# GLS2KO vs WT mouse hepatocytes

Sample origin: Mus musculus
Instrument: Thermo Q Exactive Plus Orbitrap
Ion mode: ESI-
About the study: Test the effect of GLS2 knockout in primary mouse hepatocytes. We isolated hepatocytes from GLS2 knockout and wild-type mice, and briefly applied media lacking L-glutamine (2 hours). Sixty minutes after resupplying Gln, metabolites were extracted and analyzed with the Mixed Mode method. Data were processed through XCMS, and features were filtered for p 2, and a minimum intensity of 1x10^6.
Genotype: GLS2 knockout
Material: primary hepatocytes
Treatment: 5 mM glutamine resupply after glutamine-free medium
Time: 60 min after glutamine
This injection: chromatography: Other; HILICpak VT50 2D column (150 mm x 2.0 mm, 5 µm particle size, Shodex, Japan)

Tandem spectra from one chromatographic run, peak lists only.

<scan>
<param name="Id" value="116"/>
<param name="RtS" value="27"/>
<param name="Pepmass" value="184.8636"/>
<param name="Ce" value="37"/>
<mz>78.085 126.905 149.853 184.863</mz>
<intensity>0.03 1.00 0.04 0.31</intensity>
</scan>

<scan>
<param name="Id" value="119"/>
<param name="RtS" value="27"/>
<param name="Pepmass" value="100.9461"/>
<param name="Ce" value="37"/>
<mz>57.034 84.951 100.946</mz>
<intensity>0.01 0.05 1.00</intensity>
</scan>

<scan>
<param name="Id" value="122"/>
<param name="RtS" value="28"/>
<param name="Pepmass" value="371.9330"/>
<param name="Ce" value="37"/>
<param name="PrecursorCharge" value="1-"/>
<mz>126.905</mz>
<intensity>1.00</intensity>
</scan>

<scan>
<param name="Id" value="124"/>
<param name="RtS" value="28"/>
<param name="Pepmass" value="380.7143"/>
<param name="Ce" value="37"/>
<mz>126.905 380.715</mz>
<intensity>1.00 0.11</intensity>
</scan>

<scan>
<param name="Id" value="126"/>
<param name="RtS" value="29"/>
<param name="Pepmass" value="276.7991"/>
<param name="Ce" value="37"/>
<mz>126.905 276.799</mz>
<intensity>1.00 0.74</intensity>
</scan>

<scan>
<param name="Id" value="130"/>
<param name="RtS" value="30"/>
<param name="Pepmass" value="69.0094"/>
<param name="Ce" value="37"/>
<mz>51.007 59.189 69.009</mz>
<intensity>0.05 0.02 1.00</intensity>
</scan>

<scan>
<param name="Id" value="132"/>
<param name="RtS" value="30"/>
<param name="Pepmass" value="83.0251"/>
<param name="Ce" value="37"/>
<mz>55.080 83.025</mz>
<intensity>0.01 1.00</intensity>
</scan>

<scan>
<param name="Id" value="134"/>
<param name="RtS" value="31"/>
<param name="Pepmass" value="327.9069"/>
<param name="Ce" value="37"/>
<mz>126.905</mz>
<intensity>1.00</intensity>
</scan>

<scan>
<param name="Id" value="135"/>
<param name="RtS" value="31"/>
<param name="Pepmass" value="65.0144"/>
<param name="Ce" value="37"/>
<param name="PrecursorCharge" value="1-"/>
<mz>64.007 65.015</mz>
<intensity>0.06 1.00</intensity>
</scan>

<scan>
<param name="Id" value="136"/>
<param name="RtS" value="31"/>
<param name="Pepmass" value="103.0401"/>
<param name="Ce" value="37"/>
<mz>59.014 70.778 86.799 103.040</mz>
<intensity>1.00 0.03 0.04 0.08</intensity>
</scan>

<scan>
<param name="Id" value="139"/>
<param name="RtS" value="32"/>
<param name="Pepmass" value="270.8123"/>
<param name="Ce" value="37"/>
<mz>126.905</mz>
<intensity>1.00</intensity>
</scan>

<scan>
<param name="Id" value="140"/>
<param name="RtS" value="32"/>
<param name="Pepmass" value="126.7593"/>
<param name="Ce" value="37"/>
<mz>126.905 127.050</mz>
<intensity>1.00 0.01</intensity>
</scan>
